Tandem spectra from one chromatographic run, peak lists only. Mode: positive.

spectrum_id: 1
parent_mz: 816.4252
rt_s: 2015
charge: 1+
786.344 = 103
251.157 = 111
184.109 = 155
183.152 = 113
159.088 = 254
155.078 = 118
143.070 = 160
136.077 = 197
129.101 = 285
120.079 = 215
117.056 = 194
104.053 = 109
101.065 = 155
100.049 = 1000
//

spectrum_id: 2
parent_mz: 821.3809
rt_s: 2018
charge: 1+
821.380 = 1000
750.365 = 6
749.359 = 8
667.173 = 9
592.264 = 16
591.263 = 21
501.235 = 15
344.137 = 7
343.135 = 24
131.081 = 6
129.102 = 16
123.040 = 5
120.083 = 8
102.057 = 6
//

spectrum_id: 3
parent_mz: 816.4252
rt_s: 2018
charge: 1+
800.752 = 152
598.340 = 150
577.297 = 153
296.227 = 152
256.164 = 169
149.073 = 189
143.075 = 181
136.075 = 212
129.104 = 487
120.079 = 311
115.092 = 168
110.071 = 191
101.059 = 150
100.048 = 1000
//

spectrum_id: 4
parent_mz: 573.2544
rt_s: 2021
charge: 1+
573.254 = 1000
502.233 = 35
501.231 = 145
485.202 = 25
345.142 = 15
344.141 = 62
343.138 = 325
325.124 = 13
271.116 = 53
253.106 = 22
//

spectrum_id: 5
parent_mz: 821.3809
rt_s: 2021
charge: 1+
821.380 = 1000
750.364 = 5
749.350 = 12
592.266 = 13
591.269 = 35
501.227 = 6
344.159 = 5
343.133 = 16
309.091 = 6
271.115 = 9
142.104 = 8
110.067 = 6
103.059 = 7
102.057 = 12
//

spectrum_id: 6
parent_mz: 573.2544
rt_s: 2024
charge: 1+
573.254 = 1000
502.233 = 36
501.231 = 142
485.202 = 24
345.143 = 12
344.141 = 51
343.138 = 297
325.127 = 14
271.116 = 43
253.104 = 17
//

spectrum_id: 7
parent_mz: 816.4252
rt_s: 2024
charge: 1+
501.764 = 78
412.253 = 106
263.118 = 70
241.075 = 76
209.066 = 83
185.074 = 75
155.087 = 100
150.130 = 73
143.070 = 208
129.103 = 109
127.053 = 71
104.053 = 155
101.058 = 86
100.049 = 1000
//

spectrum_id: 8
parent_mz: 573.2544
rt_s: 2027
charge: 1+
573.254 = 1000
502.236 = 41
501.233 = 128
485.199 = 19
345.145 = 14
344.140 = 55
343.137 = 337
325.128 = 17
271.116 = 47
253.103 = 18
//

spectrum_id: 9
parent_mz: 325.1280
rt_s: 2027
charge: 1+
238.150 = 304
235.106 = 762
171.114 = 760
170.090 = 572
167.083 = 663
155.077 = 339
146.099 = 457
144.079 = 466
133.063 = 411
123.078 = 564
121.105 = 1000
119.084 = 405
109.062 = 349
106.072 = 360
//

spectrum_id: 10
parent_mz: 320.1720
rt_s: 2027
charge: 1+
275.213 = 137
177.094 = 215
169.096 = 217
168.084 = 160
149.093 = 221
143.080 = 185
132.090 = 332
131.088 = 322
120.084 = 318
118.075 = 167
117.067 = 289
107.086 = 222
106.074 = 568
100.049 = 1000
//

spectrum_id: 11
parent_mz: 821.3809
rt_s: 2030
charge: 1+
821.380 = 1000
751.337 = 6
750.357 = 15
749.348 = 10
593.265 = 6
591.266 = 34
520.242 = 5
519.230 = 6
501.230 = 12
344.137 = 7
343.133 = 18
187.089 = 7
149.055 = 6
113.058 = 5
//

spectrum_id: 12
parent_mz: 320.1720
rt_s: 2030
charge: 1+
156.097 = 332
155.085 = 652
153.068 = 299
145.100 = 312
143.079 = 358
129.069 = 1000
121.097 = 419
120.086 = 434
119.086 = 673
117.068 = 437
116.059 = 609
106.078 = 391
105.069 = 772
100.049 = 852
//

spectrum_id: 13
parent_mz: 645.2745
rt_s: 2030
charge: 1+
645.275 = 1000
575.273 = 77
574.258 = 322
573.255 = 985
501.238 = 81
415.154 = 108
344.140 = 71
343.137 = 320
326.126 = 77
325.128 = 308
123.042 = 43
//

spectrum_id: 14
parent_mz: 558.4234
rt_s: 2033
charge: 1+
503.286 = 78
471.275 = 81
383.278 = 145
175.023 = 90
125.092 = 97
123.086 = 144
118.099 = 76
117.091 = 1000
115.078 = 83
113.058 = 134
109.107 = 112
105.070 = 172
104.106 = 102
100.085 = 109
//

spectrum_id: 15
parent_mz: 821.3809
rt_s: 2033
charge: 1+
821.380 = 1000
750.359 = 7
749.356 = 22
614.199 = 6
592.268 = 8
591.265 = 24
519.243 = 6
502.246 = 7
343.143 = 24
327.228 = 7
255.175 = 7
207.093 = 7
197.131 = 7
184.076 = 8
//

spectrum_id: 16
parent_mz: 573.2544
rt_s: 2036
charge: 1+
573.254 = 1000
502.238 = 36
501.231 = 109
485.200 = 24
344.141 = 56
343.138 = 301
271.115 = 46
253.107 = 21
//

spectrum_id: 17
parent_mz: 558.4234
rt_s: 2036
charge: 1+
345.155 = 188
292.159 = 159
290.259 = 165
271.123 = 184
231.254 = 174
217.080 = 175
209.129 = 154
179.110 = 153
175.135 = 193
170.104 = 176
147.081 = 175
119.085 = 162
117.093 = 1000
105.029 = 203
//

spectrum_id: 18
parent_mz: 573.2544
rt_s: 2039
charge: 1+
573.255 = 1000
502.239 = 39
501.231 = 117
485.200 = 15
344.140 = 64
343.137 = 312
271.118 = 33
253.106 = 18
//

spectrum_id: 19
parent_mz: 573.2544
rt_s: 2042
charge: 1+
573.254 = 1000
502.235 = 36
501.231 = 150
344.140 = 51
343.138 = 344
325.125 = 19
271.115 = 35
253.108 = 20
//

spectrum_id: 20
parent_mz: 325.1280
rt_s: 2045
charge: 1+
169.105 = 581
166.076 = 390
157.099 = 426
156.095 = 345
152.057 = 366
145.099 = 327
141.068 = 434
131.087 = 340
130.075 = 408
129.073 = 1000
128.059 = 735
123.081 = 486
119.087 = 681
105.070 = 784
//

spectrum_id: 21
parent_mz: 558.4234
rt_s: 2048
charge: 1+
500.585 = 331
320.134 = 470
220.088 = 278
199.109 = 395
195.100 = 409
175.035 = 277
155.091 = 382
135.081 = 319
118.097 = 638
117.091 = 942
117.050 = 301
115.079 = 1000
111.117 = 297
107.089 = 282
//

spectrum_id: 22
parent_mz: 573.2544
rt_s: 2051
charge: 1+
573.253 = 1000
502.234 = 45
501.231 = 126
485.202 = 21
345.140 = 16
344.140 = 55
343.137 = 305
325.127 = 22
271.114 = 50
253.108 = 18
115.079 = 18
113.059 = 19
107.082 = 15
//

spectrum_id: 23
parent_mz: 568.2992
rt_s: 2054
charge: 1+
525.286 = 43
326.120 = 40
325.128 = 170
271.114 = 49
235.135 = 43
133.090 = 57
130.072 = 41
123.079 = 65
115.075 = 51
107.084 = 49
103.034 = 50
101.056 = 108
100.048 = 1000
//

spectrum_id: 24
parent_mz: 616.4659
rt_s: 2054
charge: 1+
325.136 = 65
271.112 = 46
225.125 = 41
175.135 = 80
137.055 = 69
118.096 = 102
117.090 = 1000
117.054 = 57
115.076 = 98
101.062 = 87
//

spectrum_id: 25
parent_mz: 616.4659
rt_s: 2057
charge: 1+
291.161 = 51
215.117 = 54
213.158 = 48
175.132 = 112
158.123 = 48
157.043 = 47
125.098 = 88
118.094 = 119
117.091 = 1000
115.074 = 139
107.083 = 66
105.068 = 47
104.986 = 77
101.059 = 89
//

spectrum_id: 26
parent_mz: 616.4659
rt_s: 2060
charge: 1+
327.198 = 55
325.128 = 77
315.123 = 57
196.090 = 55
177.091 = 59
175.133 = 86
175.078 = 55
167.141 = 54
153.054 = 77
145.100 = 90
117.091 = 1000
115.076 = 85
109.102 = 125
101.098 = 88
//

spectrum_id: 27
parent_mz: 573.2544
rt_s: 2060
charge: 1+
573.255 = 1000
503.322 = 16
503.236 = 20
502.241 = 19
501.230 = 134
485.213 = 15
344.137 = 62
343.138 = 328
325.129 = 25
291.101 = 22
272.104 = 18
271.112 = 46
253.101 = 22
115.077 = 26
//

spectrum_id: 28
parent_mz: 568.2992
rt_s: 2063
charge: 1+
568.298 = 43
325.129 = 82
245.109 = 43
175.142 = 42
166.923 = 45
133.081 = 74
131.085 = 115
128.081 = 49
126.090 = 48
121.066 = 109
119.086 = 50
105.072 = 65
101.052 = 202
100.048 = 1000
//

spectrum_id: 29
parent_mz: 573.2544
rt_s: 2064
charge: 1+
573.255 = 1000
502.239 = 37
501.234 = 141
485.196 = 29
344.141 = 90
343.137 = 387
325.127 = 62
291.103 = 23
272.113 = 22
271.121 = 66
263.104 = 23
253.106 = 25
171.062 = 23
115.075 = 27
//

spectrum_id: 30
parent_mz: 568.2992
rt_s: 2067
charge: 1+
325.127 = 137
161.132 = 91
143.069 = 109
131.085 = 70
121.065 = 288
119.087 = 110
117.065 = 74
115.073 = 126
113.063 = 67
109.099 = 90
107.083 = 94
105.070 = 220
101.051 = 244
100.048 = 1000
//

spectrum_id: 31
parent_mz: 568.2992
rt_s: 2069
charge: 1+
325.125 = 109
263.134 = 47
177.097 = 41
157.103 = 43
143.075 = 59
129.071 = 45
123.077 = 65
121.067 = 60
115.076 = 126
109.100 = 47
106.076 = 54
105.070 = 282
101.053 = 95
100.048 = 1000
//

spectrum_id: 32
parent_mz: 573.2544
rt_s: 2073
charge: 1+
573.254 = 1000
503.324 = 16
502.235 = 36
501.234 = 139
344.142 = 60
343.136 = 325
325.123 = 19
291.099 = 23
271.118 = 39
266.134 = 21
265.156 = 16
251.106 = 16
209.137 = 15
195.101 = 20
//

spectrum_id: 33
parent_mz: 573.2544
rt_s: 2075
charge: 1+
573.254 = 1000
503.245 = 15
502.240 = 21
501.234 = 124
344.142 = 51
343.137 = 378
325.127 = 17
271.114 = 66
113.060 = 19
//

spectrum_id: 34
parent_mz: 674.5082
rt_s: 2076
607.371 = 53
360.212 = 56
341.224 = 50
339.154 = 60
325.122 = 48
261.118 = 46
255.152 = 53
191.165 = 45
133.088 = 48
118.097 = 68
117.092 = 1000
115.075 = 264
113.058 = 88
101.097 = 58
//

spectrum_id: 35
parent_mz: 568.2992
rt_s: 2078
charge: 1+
568.299 = 43
325.127 = 217
241.193 = 40
203.066 = 54
200.079 = 44
184.069 = 67
173.127 = 97
165.089 = 42
147.115 = 54
105.072 = 72
101.057 = 119
100.048 = 1000
//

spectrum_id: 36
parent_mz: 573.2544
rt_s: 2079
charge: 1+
573.253 = 1000
502.238 = 48
501.233 = 143
353.175 = 17
344.142 = 52
343.137 = 332
325.123 = 41
271.116 = 51
253.106 = 36
239.099 = 17
227.134 = 16
115.073 = 31
113.062 = 31
107.048 = 16
//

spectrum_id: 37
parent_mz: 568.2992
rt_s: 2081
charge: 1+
484.247 = 47
358.200 = 53
325.123 = 130
247.107 = 44
151.111 = 62
143.071 = 73
137.061 = 46
133.087 = 60
123.115 = 62
121.099 = 69
121.063 = 47
105.073 = 45
101.060 = 91
100.049 = 1000
//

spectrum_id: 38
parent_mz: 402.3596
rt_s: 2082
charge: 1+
330.129 = 44
284.263 = 244
283.266 = 1000
215.107 = 59
166.083 = 40
137.093 = 92
123.119 = 110
122.110 = 83
109.096 = 62
102.092 = 53
//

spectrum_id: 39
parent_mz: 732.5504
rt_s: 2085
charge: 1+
325.121 = 75
185.079 = 98
184.075 = 932
175.131 = 51
117.092 = 1000
115.076 = 166
101.098 = 42
//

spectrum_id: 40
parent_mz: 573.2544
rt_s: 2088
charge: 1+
573.253 = 1000
502.233 = 41
501.230 = 97
485.199 = 33
344.143 = 46
343.138 = 232
325.126 = 26
271.117 = 31
253.161 = 11
253.105 = 23
147.115 = 13
125.096 = 13
113.062 = 13
101.057 = 30
//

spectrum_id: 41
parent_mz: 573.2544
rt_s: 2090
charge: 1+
573.254 = 1000
502.238 = 41
501.230 = 134
485.202 = 18
345.138 = 17
344.142 = 73
343.138 = 267
325.123 = 34
271.117 = 41
253.111 = 21
216.130 = 17
215.127 = 22
133.100 = 15
109.100 = 21
//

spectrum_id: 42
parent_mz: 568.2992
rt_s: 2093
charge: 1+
325.126 = 109
271.112 = 73
216.091 = 50
199.165 = 57
197.091 = 51
171.106 = 55
167.984 = 51
159.118 = 141
133.084 = 70
124.938 = 78
113.056 = 57
109.105 = 111
101.056 = 260
100.048 = 1000
//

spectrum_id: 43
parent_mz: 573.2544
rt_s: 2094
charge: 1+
573.253 = 1000
502.231 = 45
501.231 = 151
485.200 = 18
345.131 = 18
344.143 = 54
343.138 = 313
325.128 = 31
284.268 = 30
272.120 = 22
271.116 = 42
215.126 = 16
109.101 = 31
101.059 = 26
//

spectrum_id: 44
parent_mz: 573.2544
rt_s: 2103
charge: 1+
573.252 = 1000
502.237 = 75
501.229 = 110
485.196 = 28
429.204 = 15
344.139 = 40
343.136 = 319
325.131 = 42
271.121 = 48
253.104 = 32
215.131 = 17
149.022 = 17
145.064 = 21
101.061 = 19
//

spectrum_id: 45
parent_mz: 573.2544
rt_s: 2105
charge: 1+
573.253 = 1000
502.231 = 44
501.230 = 129
485.205 = 19
344.137 = 56
343.138 = 418
325.125 = 47
271.112 = 44
//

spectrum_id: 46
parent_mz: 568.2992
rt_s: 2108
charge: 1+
325.122 = 43
287.145 = 41
261.119 = 47
224.120 = 44
223.109 = 45
213.130 = 44
124.937 = 90
123.119 = 43
106.076 = 68
105.070 = 332
101.056 = 63
100.095 = 50
100.048 = 1000
//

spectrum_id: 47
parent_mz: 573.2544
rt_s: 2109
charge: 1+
573.253 = 1000
502.235 = 38
501.228 = 126
485.192 = 20
344.146 = 31
343.137 = 276
325.118 = 24
282.185 = 17
271.117 = 36
253.117 = 26
121.099 = 17
109.098 = 19
101.061 = 14
100.044 = 13
//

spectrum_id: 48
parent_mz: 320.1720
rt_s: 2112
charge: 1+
252.156 = 98
216.130 = 182
206.101 = 193
165.064 = 244
147.076 = 192
131.082 = 136
125.061 = 290
124.113 = 124
123.118 = 160
123.077 = 197
111.052 = 119
107.085 = 109
105.070 = 174
100.048 = 1000
//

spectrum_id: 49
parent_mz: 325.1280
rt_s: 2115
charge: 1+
223.102 = 220
221.096 = 351
200.146 = 338
195.116 = 277
185.097 = 222
132.088 = 520
131.090 = 333
129.068 = 298
128.066 = 418
123.112 = 233
121.100 = 1000
119.082 = 366
106.075 = 279
105.070 = 501
//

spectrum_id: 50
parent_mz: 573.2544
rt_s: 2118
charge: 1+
573.252 = 1000
503.239 = 19
502.235 = 37
501.235 = 157
344.138 = 35
343.139 = 374
326.130 = 21
325.122 = 17
281.183 = 16
271.118 = 61
253.105 = 20
251.175 = 18
215.135 = 16
101.059 = 17
//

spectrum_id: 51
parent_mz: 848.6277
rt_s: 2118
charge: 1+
598.484 = 54
597.486 = 92
225.126 = 106
175.133 = 86
149.098 = 46
147.083 = 84
146.982 = 252
133.086 = 205
121.067 = 54
118.096 = 75
117.092 = 1000
115.075 = 133
105.071 = 461
101.098 = 71
//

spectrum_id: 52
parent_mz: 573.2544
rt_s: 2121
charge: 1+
573.254 = 1000
503.238 = 16
502.239 = 47
501.233 = 146
344.142 = 78
343.136 = 298
325.128 = 34
271.120 = 49
253.107 = 33
249.169 = 14
217.106 = 17
197.078 = 15
133.094 = 17
123.114 = 19
//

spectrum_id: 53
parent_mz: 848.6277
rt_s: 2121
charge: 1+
599.506 = 72
597.478 = 181
373.226 = 72
225.130 = 189
177.112 = 139
175.125 = 116
147.079 = 198
146.982 = 282
133.088 = 241
131.085 = 70
117.092 = 1000
115.077 = 159
106.072 = 114
105.070 = 694
//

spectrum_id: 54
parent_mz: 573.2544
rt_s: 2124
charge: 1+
573.255 = 1000
503.243 = 20
502.231 = 40
501.233 = 126
485.196 = 32
344.141 = 68
343.137 = 385
326.126 = 16
325.132 = 17
271.115 = 35
152.043 = 20
109.104 = 17
107.086 = 39
//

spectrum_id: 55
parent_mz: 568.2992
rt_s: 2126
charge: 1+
568.303 = 65
261.167 = 41
227.148 = 44
185.097 = 46
184.070 = 54
173.128 = 43
159.035 = 47
137.058 = 44
109.102 = 51
107.089 = 45
101.051 = 179
100.048 = 1000
//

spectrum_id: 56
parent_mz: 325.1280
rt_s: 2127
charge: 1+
281.300 = 406
226.085 = 632
210.079 = 302
205.102 = 330
201.097 = 235
195.082 = 326
190.132 = 450
165.072 = 371
158.062 = 556
141.074 = 226
121.103 = 374
109.098 = 335
107.086 = 1000
105.069 = 947
//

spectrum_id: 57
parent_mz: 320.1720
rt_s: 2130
301.262 = 276
260.163 = 155
152.031 = 305
145.100 = 601
139.070 = 288
131.089 = 322
128.062 = 363
125.059 = 1000
107.084 = 469
105.093 = 212
105.069 = 585
101.050 = 287
100.048 = 849
100.002 = 324
//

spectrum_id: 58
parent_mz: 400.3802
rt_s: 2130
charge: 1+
325.212 = 208
312.293 = 227
311.296 = 1000
214.128 = 236
213.131 = 749
209.101 = 189
198.139 = 137
183.085 = 200
171.084 = 519
156.090 = 156
147.082 = 193
143.085 = 247
109.101 = 190
107.088 = 150
//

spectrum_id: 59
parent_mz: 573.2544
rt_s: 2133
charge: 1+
573.253 = 1000
502.234 = 29
501.233 = 140
457.204 = 16
413.174 = 17
345.137 = 19
344.138 = 64
343.138 = 242
325.125 = 31
271.113 = 30
253.105 = 32
173.135 = 17
117.050 = 13
105.075 = 14
//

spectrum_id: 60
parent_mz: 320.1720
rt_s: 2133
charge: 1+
220.114 = 129
215.139 = 126
174.134 = 103
164.102 = 168
160.996 = 126
159.115 = 83
144.085 = 97
142.074 = 207
135.076 = 281
133.071 = 151
125.050 = 136
121.104 = 125
117.069 = 97
100.048 = 1000
//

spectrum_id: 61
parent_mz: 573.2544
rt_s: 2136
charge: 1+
573.254 = 1000
502.240 = 48
501.228 = 148
485.198 = 24
345.144 = 28
344.140 = 51
343.140 = 376
271.118 = 34
253.102 = 24
205.156 = 19
173.130 = 15
133.096 = 15
109.099 = 24
101.058 = 17
//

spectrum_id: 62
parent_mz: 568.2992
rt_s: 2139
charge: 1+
185.078 = 100
184.074 = 1000
166.064 = 45
143.078 = 73
125.002 = 208
104.106 = 67
100.049 = 505
//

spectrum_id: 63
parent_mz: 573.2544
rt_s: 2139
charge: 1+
573.253 = 1000
502.234 = 36
501.232 = 141
485.198 = 33
344.145 = 65
343.140 = 308
325.117 = 21
271.116 = 45
253.102 = 15
236.144 = 13
203.107 = 14
133.084 = 14
111.116 = 12
107.086 = 13
//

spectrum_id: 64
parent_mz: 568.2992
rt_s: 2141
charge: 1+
311.301 = 97
185.080 = 51
184.075 = 1000
133.088 = 48
125.000 = 187
104.109 = 51
101.051 = 42
100.048 = 612
//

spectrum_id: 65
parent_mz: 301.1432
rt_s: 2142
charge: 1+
235.059 = 219
207.118 = 365
143.087 = 1000
133.096 = 414
131.078 = 275
125.058 = 365
121.012 = 680
117.079 = 819
115.050 = 225
109.098 = 296
108.089 = 627
107.046 = 562
105.072 = 746
104.059 = 457
//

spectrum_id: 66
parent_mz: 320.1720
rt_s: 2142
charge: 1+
229.160 = 156
223.230 = 135
208.082 = 134
191.101 = 117
144.095 = 246
137.084 = 364
135.096 = 165
135.026 = 120
134.067 = 113
133.095 = 188
119.087 = 140
109.098 = 363
107.089 = 295
100.049 = 1000
//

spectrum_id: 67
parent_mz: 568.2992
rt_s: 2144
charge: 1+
311.297 = 113
215.130 = 118
185.071 = 45
184.074 = 1000
125.000 = 203
104.109 = 96
101.053 = 89
100.049 = 691
//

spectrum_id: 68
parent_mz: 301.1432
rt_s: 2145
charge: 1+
212.238 = 261
210.113 = 253
198.134 = 251
183.115 = 231
172.040 = 201
157.086 = 199
143.083 = 586
142.069 = 207
123.082 = 256
122.060 = 301
120.084 = 1000
117.071 = 259
107.084 = 303
105.071 = 355
//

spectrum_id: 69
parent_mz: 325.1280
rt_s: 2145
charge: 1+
253.091 = 385
239.101 = 575
223.109 = 483
221.094 = 812
199.116 = 458
169.103 = 896
159.081 = 1000
141.074 = 602
133.106 = 443
133.029 = 814
121.099 = 402
119.086 = 897
111.048 = 463
106.073 = 809
//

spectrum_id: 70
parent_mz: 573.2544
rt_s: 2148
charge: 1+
573.254 = 1000
502.236 = 30
501.235 = 130
485.207 = 21
344.145 = 42
343.139 = 302
325.128 = 15
272.119 = 28
271.112 = 67
199.145 = 15
185.132 = 25
182.111 = 16
133.085 = 19
109.101 = 34
//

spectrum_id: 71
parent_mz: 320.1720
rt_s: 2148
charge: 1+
221.099 = 398
203.137 = 226
171.082 = 226
161.061 = 413
149.095 = 344
147.111 = 218
139.046 = 223
133.102 = 208
126.064 = 231
121.100 = 327
110.143 = 215
110.111 = 224
101.056 = 602
100.048 = 1000
//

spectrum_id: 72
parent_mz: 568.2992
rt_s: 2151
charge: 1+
311.300 = 174
215.134 = 61
211.144 = 63
184.074 = 676
163.151 = 45
161.080 = 59
143.084 = 67
125.000 = 201
117.069 = 49
107.086 = 113
105.071 = 72
104.109 = 272
101.052 = 107
100.049 = 1000
//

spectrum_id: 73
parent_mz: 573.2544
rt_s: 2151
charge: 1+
573.254 = 1000
502.237 = 63
501.231 = 122
429.210 = 21
344.135 = 57
343.138 = 342
325.129 = 24
271.122 = 48
173.132 = 15
133.087 = 24
123.079 = 17
123.041 = 14
109.101 = 15
102.066 = 15
//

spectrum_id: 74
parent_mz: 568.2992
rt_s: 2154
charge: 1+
311.300 = 49
215.128 = 50
184.074 = 378
125.098 = 42
124.999 = 87
105.069 = 43
104.107 = 254
101.052 = 151
100.049 = 1000
//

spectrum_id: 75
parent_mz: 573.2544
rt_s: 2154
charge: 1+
573.254 = 1000
502.236 = 48
501.232 = 156
485.208 = 18
344.144 = 57
343.136 = 308
325.129 = 29
272.115 = 15
271.119 = 48
253.106 = 19
221.126 = 17
162.058 = 15
133.089 = 35
101.048 = 16
//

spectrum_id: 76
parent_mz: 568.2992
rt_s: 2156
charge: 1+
311.297 = 49
184.076 = 323
109.099 = 88
104.108 = 170
101.050 = 192
100.049 = 1000
//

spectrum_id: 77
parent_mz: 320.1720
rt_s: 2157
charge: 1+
247.111 = 253
211.126 = 199
201.086 = 365
176.089 = 114
175.109 = 229
171.065 = 145
166.078 = 221
159.112 = 119
157.101 = 233
137.049 = 143
125.057 = 847
117.068 = 200
112.994 = 212
100.048 = 1000
//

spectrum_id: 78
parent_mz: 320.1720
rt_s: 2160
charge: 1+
251.094 = 52
201.167 = 58
173.141 = 56
165.071 = 71
159.111 = 132
156.079 = 49
145.060 = 83
110.069 = 130
109.060 = 65
107.084 = 125
101.047 = 114
100.048 = 1000
//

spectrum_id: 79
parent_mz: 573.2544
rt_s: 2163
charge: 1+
573.254 = 1000
503.229 = 14
502.227 = 59
501.235 = 135
485.194 = 21
344.142 = 46
343.139 = 337
325.124 = 21
271.117 = 49
253.106 = 16
181.102 = 15
105.070 = 37
102.064 = 14
//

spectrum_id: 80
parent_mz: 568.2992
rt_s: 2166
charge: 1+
325.124 = 47
256.161 = 45
247.209 = 43
185.074 = 88
184.074 = 688
180.099 = 51
174.140 = 46
129.069 = 50
125.096 = 55
124.999 = 212
105.072 = 54
104.109 = 79
101.053 = 123
100.048 = 1000
//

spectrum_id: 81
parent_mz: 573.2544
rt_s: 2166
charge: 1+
573.252 = 1000
502.227 = 35
501.232 = 158
485.196 = 32
344.141 = 69
343.137 = 425
325.119 = 22
272.109 = 17
271.116 = 43
133.089 = 21
119.080 = 18
109.100 = 27
105.071 = 109
102.070 = 32
//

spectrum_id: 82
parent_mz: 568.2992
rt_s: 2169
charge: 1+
325.123 = 58
257.127 = 48
184.074 = 712
147.117 = 42
133.091 = 86
125.000 = 181
120.966 = 59
104.112 = 40
101.056 = 108
100.048 = 1000
//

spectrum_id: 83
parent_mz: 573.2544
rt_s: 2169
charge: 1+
573.253 = 1000
502.226 = 44
501.234 = 150
345.139 = 30
344.141 = 67
343.138 = 325
271.117 = 34
253.149 = 15
253.102 = 14
251.144 = 23
199.108 = 20
159.119 = 17
107.085 = 27
105.072 = 119
//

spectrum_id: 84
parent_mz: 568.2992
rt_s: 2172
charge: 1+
325.130 = 45
195.109 = 47
184.074 = 1000
147.114 = 42
143.074 = 68
135.076 = 40
133.090 = 71
131.084 = 46
125.002 = 147
109.102 = 72
105.069 = 97
103.039 = 56
101.058 = 139
100.049 = 923
//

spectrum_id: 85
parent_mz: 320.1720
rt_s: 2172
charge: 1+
208.049 = 110
174.092 = 66
148.083 = 246
145.067 = 114
136.999 = 125
132.049 = 76
131.079 = 213
126.068 = 74
125.064 = 139
109.102 = 387
105.065 = 201
101.054 = 441
100.116 = 85
100.049 = 1000
//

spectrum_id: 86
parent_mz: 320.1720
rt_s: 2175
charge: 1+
304.090 = 140
210.136 = 122
193.101 = 138
192.095 = 204
185.093 = 148
156.093 = 187
149.094 = 122
138.064 = 261
133.106 = 117
125.063 = 257
123.084 = 227
107.088 = 122
103.056 = 137
100.046 = 1000
//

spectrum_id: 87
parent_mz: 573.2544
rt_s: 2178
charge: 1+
573.255 = 1000
502.236 = 39
501.233 = 138
485.202 = 19
344.140 = 53
343.138 = 344
325.127 = 57
271.118 = 53
253.102 = 15
185.092 = 18
181.096 = 16
133.092 = 19
109.100 = 18
105.072 = 73
//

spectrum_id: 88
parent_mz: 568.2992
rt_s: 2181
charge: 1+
325.127 = 63
311.297 = 73
199.109 = 51
184.074 = 238
173.136 = 57
149.097 = 44
133.091 = 68
125.058 = 51
124.998 = 48
107.086 = 64
104.108 = 127
103.039 = 120
101.053 = 130
100.048 = 1000
//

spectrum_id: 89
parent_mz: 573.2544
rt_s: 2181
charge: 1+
573.253 = 1000
502.240 = 35
501.229 = 133
485.204 = 14
344.143 = 48
343.136 = 266
325.129 = 29
271.116 = 59
253.113 = 11
158.106 = 12
133.083 = 16
119.085 = 11
105.070 = 11
101.062 = 18
//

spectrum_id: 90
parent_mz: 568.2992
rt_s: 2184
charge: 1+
325.128 = 104
209.119 = 63
187.141 = 44
184.075 = 304
147.112 = 56
133.088 = 42
124.999 = 53
107.083 = 119
101.049 = 109
100.048 = 1000
//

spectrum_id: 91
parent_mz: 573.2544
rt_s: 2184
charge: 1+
573.252 = 1000
502.228 = 38
501.233 = 126
485.195 = 18
345.154 = 12
344.140 = 71
343.138 = 297
325.121 = 15
271.117 = 39
253.104 = 27
213.160 = 18
183.116 = 21
105.072 = 17
//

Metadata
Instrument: 6530 QTOF
Run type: blank
Project: sildenafil 5 species in vitro 4 hours data.
MassIVE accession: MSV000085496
